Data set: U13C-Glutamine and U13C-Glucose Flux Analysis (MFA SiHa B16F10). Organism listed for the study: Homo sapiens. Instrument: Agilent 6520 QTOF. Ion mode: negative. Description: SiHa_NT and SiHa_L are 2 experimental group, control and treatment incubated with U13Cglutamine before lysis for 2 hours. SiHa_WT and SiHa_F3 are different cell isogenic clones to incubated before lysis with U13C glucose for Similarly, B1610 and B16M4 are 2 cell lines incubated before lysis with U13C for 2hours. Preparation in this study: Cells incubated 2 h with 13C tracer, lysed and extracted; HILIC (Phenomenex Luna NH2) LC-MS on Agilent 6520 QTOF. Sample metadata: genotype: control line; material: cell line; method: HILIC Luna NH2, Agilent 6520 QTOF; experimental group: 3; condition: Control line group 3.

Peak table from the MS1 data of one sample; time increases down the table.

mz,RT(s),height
234.922,10,1.1e3
233.047,11,2.0e3
285.097,23,3.7e3
249.031,26,2.2e3
274.881,30,1.1e3
256.236,31,1.1e3
465.163,32,1.4e3
288.909,33,1.3e3
210.926,34,2.5e3
249.034,35,1.9e3
270.880,43,1.2e3
171.139,44,1.3e3
352.856,45,1.2e3
326.031,49,1.1e3
194.936,51,3.6e3
806.982,53,1.7e3
234.922,54,1.3e3
263.008,55,2.6e3
254.957,55,1.3e3
289.059,56,2.7e3
210.928,58,2.5e3
254.905,61,1.4e3
270.880,61,1.1e3
256.236,64,1.2e3
263.006,66,2.7e3
332.270,66,1.3e3
177.041,69,2.1e3
263.008,70,2.4e3
352.859,70,1.1e3
358.877,71,1.1e3
209.069,72,1.2e3
288.911,73,1.1e3
211.078,74,1.9e3
435.084,74,1.2e3
253.020,76,1.9e3
176.929,76,1.4e3
208.071,79,2.5e3
249.033,81,2.8e3
233.046,81,2.4e3
352.855,82,1.1e3
